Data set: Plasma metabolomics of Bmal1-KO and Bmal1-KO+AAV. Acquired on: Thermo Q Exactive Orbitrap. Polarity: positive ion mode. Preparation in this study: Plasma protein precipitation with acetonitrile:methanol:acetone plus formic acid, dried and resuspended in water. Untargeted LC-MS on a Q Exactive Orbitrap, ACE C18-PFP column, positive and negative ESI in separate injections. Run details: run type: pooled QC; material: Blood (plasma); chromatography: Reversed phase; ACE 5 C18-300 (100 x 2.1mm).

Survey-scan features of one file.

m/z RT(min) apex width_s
140.107 6.62 6.2e5 7
194.117 6.64 9.9e5 15
217.105 6.72 1.1e6 3
195.122 6.72 9.4e5 3
240.180 6.72 8.6e5 3
230.081 6.75 4.5e5 2
137.009 6.77 1.1e6 3
122.547 6.79 6.1e5 1
115.075 6.82 9.4e5 4
122.547 6.86 5.0e5 1
135.101 6.93 1.2e6 3
157.083 6.93 1.1e6 3
173.024 7.02 1.0e6 3
249.958 7.02 5.2e5 4
105.037 7.03 7.8e7 3
136.025 7.03 7.2e5 3
73.029 7.03 5.2e5 3
116.528 7.03 4.5e5 4
87.027 7.03 3.5e6 3
124.517 7.03 2.0e6 4
234.994 7.03 1.0e6 3
133.031 7.03 8.8e5 3
106.036 7.03 6.2e5 3
216.985 7.03 6.1e5 3
98.512 7.05 1.0e6 189
178.122 7.10 5.4e5 7
148.977 7.14 4.0e5 44
88.024 7.18 4.2e5 45
284.206 7.19 4.5e5 3
239.148 7.20 5.5e5 3
114.091 7.21 7.2e5 556
105.037 7.43 4.0e6 3
319.045 7.43 1.6e6 2
314.089 7.43 1.3e6 2
192.138 7.49 5.2e5 4
300.201 7.50 4.0e5 2
177.014 7.51 6.0e5 2
105.037 7.52 7.8e6 2
319.045 7.52 4.3e6 2
314.089 7.52 3.8e6 2
188.522 7.52 6.0e5 3
279.052 7.52 5.9e5 2
205.032 7.57 1.4e6 2
344.227 7.72 5.2e5 2
156.042 7.78 9.5e5 15
125.986 7.80 8.1e5 71
83.061 7.80 2.5e6 4
191.089 7.80 2.0e8 2
119.071 7.80 2.5e6 2
146.091 7.80 8.9e5 2
75.030 7.80 7.4e5 2
208.115 7.81 4.5e8 2
230.097 7.81 1.8e7 3
415.223 7.81 5.4e6 2
162.110 7.81 4.7e6 2
147.066 7.81 4.0e6 2
246.071 7.81 3.7e6 3
134.093 7.81 2.2e6 2
147.099 7.81 1.9e6 2
252.079 7.81 8.0e5 3
437.205 7.81 6.1e5 2
173.079 7.81 4.4e5 2
188.070 7.81 1.1e7 2
207.110 7.81 7.1e6 2
190.083 7.81 3.3e6 2
227.078 7.81 9.3e5 2
117.056 7.81 8.5e5 2
412.205 7.81 6.2e5 2
205.097 7.81 2.3e7 2
118.086 7.81 5.4e6 60
132.077 7.81 3.5e6 3
163.094 7.81 1.1e6 3
224.110 7.81 6.1e5 2
79.018 7.82 5.3e5 1
143.039 7.83 6.1e5 151
140.068 7.83 2.1e6 4
99.531 7.85 1.6e6 238
130.159 7.98 8.5e5 4
249.058 8.04 1.3e6 3
122.547 8.04 5.0e5 1
198.106 8.08 5.0e7 2
83.061 8.08 1.7e6 3
122.547 8.13 4.4e5 1
90.526 8.14 3.2e6 377
81.521 8.14 4.3e5 15
208.115 8.14 1.8e6 1
82.538 8.14 1.2e6 177
156.042 8.14 9.0e5 53
99.513 8.14 8.7e5 1
191.089 8.14 7.3e5 1
104.107 8.14 4.6e5 1
171.992 8.16 6.6e5 135
199.987 8.16 4.4e5 91
220.115 8.29 4.9e5 2
217.097 8.29 4.2e5 3
122.547 8.32 4.9e5 1
114.073 8.33 4.8e5 4
81.521 8.37 4.0e5 9
231.112 8.43 7.6e5 3
137.132 8.56 1.4e6 5
